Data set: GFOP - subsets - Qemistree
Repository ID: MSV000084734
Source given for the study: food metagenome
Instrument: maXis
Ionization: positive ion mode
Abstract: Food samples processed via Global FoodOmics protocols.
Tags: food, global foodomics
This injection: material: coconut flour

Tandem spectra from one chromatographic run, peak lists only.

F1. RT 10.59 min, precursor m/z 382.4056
102.091 3
130.122 3
158.154 9
186.184 5
214.215 4
242.247 3
270.279 5
310.314 19
311.317 4
328.321 37
329.324 5
380.388 3
382.404 100

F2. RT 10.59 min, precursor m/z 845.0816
157.125 3
184.074 32
186.123 4
389.256 3
447.287 4
563.377 3
621.422 3
657.589 3
659.600 4
795.542 3
842.667 5
843.514 15
843.574 11
845.082 100

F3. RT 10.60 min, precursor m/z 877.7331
95.085 5
261.219 8
263.236 8
337.275 12
503.425 6
523.447 9
575.507 6
595.468 10
597.490 16
598.490 13
599.506 27
600.507 6
601.513 8
877.726 100

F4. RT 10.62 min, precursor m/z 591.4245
209.117 14
237.145 15
310.309 20
313.274 52
327.335 8
337.275 41
338.276 8
363.171 10
411.350 11
419.234 9
447.305 9
575.505 13
589.390 9
591.425 100

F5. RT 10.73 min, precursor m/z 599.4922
95.087 12
109.103 9
127.113 25
163.148 11
183.176 16
257.212 12
381.302 100
382.302 24
383.316 62
384.321 13
409.330 20
411.346 20
437.364 50
438.368 17

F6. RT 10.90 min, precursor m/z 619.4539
289.944 5
331.953 8
351.958 6
393.971 17
413.978 11
415.973 12
455.987 15
457.984 5
475.994 19
477.990 34
540.006 100
541.009 10
558.016 32
619.453 9

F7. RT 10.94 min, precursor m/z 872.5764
87.045 3
203.129 2
258.164 2
359.206 2
533.330 3
591.374 2
649.414 3
707.456 3
765.494 2
823.547 2
849.572 3
850.075 2
870.101 2
872.576 100

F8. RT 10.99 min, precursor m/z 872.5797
99.085 3
359.196 3
417.251 4
475.284 4
533.333 7
591.373 3
599.504 4
649.407 4
707.446 3
823.539 4
849.574 4
872.574 100

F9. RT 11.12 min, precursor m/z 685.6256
105.072 10
384.327 66
385.331 15
386.342 100
387.345 33
401.355 25
403.368 24
513.255 16
514.258 10
569.319 15
570.321 7
625.386 12
667.621 13
668.616 10

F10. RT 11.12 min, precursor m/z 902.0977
87.045 2
335.152 3
337.172 2
533.335 2
591.375 3
599.507 3
602.515 2
603.507 2
649.405 4
650.413 2
765.496 2
823.539 4
899.622 5
902.096 100

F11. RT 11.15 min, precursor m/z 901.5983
87.045 5
157.123 3
200.119 3
337.165 3
359.205 2
591.375 4
597.484 3
601.526 5
603.529 3
649.411 6
707.471 4
899.113 2
899.693 2
901.596 100

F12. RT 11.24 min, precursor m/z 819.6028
95.085 4
127.112 23
155.141 13
183.173 16
184.072 4
327.253 88
328.257 20
355.285 40
356.285 11
383.314 100
384.319 20
385.322 5
411.348 62
412.351 17

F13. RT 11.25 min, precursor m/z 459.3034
95.051 2
147.119 7
159.017 2
235.052 51
236.055 7
253.063 2
291.037 3
291.114 73
292.118 16
347.177 100
348.180 21
403.243 10

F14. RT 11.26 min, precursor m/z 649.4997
124.088 2
183.176 4
209.114 2
211.130 4
427.341 7
428.347 3
439.380 7
440.381 2
447.311 5
449.321 16
450.328 4
461.360 6
647.487 17
649.502 100

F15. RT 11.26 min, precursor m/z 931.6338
175.128 2
337.169 2
533.334 3
573.500 2
649.403 3
650.419 2
707.460 2
795.541 2
928.146 4
931.632 100

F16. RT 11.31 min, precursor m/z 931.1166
87.045 2
335.150 4
337.169 5
417.247 2
475.283 3
533.326 2
573.494 4
595.472 3
597.487 5
599.496 3
649.410 3
707.451 3
928.636 2
931.119 100

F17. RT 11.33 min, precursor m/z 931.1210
99.081 4
189.006 2
337.171 6
475.289 3
533.335 3
574.494 2
595.473 2
597.485 4
598.487 3
599.505 5
707.448 2
765.501 2
928.629 4
931.118 100

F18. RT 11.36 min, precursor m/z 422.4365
170.152 12
420.420 4
422.436 100

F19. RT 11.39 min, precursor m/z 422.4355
170.153 14
200.202 19
228.233 9
256.263 11
321.147 5
422.435 100

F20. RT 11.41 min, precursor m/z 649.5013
183.099 3
209.115 3
399.311 4
421.292 11
422.297 3
427.343 2
447.309 4
449.324 7
450.329 2
467.411 7
468.415 2
489.393 5
647.485 25
649.501 100

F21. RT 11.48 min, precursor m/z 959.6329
417.244 3
475.294 4
533.329 3
591.365 3
621.419 3
707.461 3
708.454 3
853.580 2
881.579 2
959.637 100

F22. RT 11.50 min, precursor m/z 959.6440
117.090 2
157.121 3
175.135 4
707.476 2
823.538 3
881.581 3
957.159 4
957.666 2
959.637 100

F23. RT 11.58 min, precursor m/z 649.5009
181.084 10
183.173 5
209.116 11
257.215 9
285.241 7
419.276 6
421.292 13
447.307 8
449.320 5
467.414 10
468.418 5
489.393 10
647.487 80
649.499 100

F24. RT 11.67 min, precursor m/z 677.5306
237.143 6
439.375 4
477.356 9
675.443 6
675.517 26
677.532 100

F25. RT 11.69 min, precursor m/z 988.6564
417.247 6
765.493 6
988.657 100

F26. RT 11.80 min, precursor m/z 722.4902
439.205 8
495.266 52
496.270 20
551.329 71
552.332 31
553.332 5
607.391 79
608.393 34
609.402 6
663.453 64
664.458 31
665.463 6
685.435 100
686.440 25

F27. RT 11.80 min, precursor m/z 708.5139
439.204 9
440.201 2
495.264 56
496.270 18
497.274 4
551.329 76
552.333 31
553.337 6
607.392 100
608.394 45
609.393 9
663.454 84
664.458 40
665.457 10

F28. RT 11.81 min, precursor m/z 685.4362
685.435 100

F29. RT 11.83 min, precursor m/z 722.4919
439.204 7
495.266 38
496.269 11
551.329 47
552.332 19
553.338 4
607.391 52
608.393 20
609.395 4
663.453 43
664.456 20
665.460 4
685.435 100
686.440 27

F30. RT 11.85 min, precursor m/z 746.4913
83.062 14
87.059 9
439.205 18
495.268 76
496.270 28
551.328 96
552.334 45
577.448 7
607.388 100
608.395 43
609.396 10
663.456 99
664.456 43
665.464 13

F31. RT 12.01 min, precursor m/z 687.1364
685.352 5
685.435 58
687.136 100

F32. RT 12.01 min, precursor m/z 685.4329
684.443 10
685.436 100

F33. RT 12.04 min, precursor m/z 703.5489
183.097 4
399.307 5
421.295 14
503.368 7
521.461 6
543.444 5
544.447 4
701.524 10
703.549 100

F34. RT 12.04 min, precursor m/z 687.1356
409.267 4
685.436 46
687.137 100

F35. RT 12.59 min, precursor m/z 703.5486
123.117 3
209.114 12
210.121 2
425.330 5
447.308 14
448.304 3
449.326 5
475.340 4
476.344 2
477.351 2
495.442 7
503.374 9
517.427 3
703.550 100

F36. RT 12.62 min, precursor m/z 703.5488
209.114 13
427.336 2
447.307 8
448.315 3
449.324 5
465.398 3
477.358 2
495.443 10
496.451 3
503.371 4
504.376 3
517.432 5
518.430 2
703.548 100

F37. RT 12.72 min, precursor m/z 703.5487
183.176 3
197.191 2
237.146 2
265.178 18
266.182 2
293.209 5
311.221 3
439.380 6
461.361 3
481.388 4
503.370 14
504.373 4
531.404 2
703.548 100

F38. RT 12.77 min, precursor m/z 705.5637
183.173 6
237.143 7
265.177 9
293.212 3
399.309 3
421.293 7
475.341 4
503.368 8
504.374 3
505.388 3
523.468 4
545.448 4
703.548 86
705.562 100

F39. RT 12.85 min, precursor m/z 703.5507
209.116 33
210.120 6
447.310 8
495.439 9
503.374 6
517.433 7
700.468 7
703.547 100

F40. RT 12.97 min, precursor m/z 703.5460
181.084 12
397.293 5
398.300 3
419.277 11
421.295 4
503.373 6
523.466 4
545.463 5
546.457 4
703.548 100

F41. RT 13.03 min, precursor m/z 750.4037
695.358 2
709.380 100
710.312 3
710.381 40
711.379 56
712.383 21
713.386 3
747.491 2
747.574 2
748.517 2
750.400 2

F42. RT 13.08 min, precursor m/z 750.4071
693.348 2
709.380 100
710.384 46
711.380 50
712.383 18
713.382 3
750.405 2

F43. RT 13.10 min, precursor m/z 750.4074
693.352 1
709.380 100
710.384 47
711.381 55
712.383 17
713.384 3
750.402 1

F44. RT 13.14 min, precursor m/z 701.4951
146.982 32
184.074 13
226.950 6
411.346 8
433.325 7
495.441 10
517.426 12
518.428 5
633.506 100
634.509 45
635.514 9
641.416 18
642.416 5
701.489 9

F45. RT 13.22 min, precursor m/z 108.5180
57.939 94
88.007 61
90.950 32
97.009 78
99.946 35
101.950 34
102.957 48
106.016 100
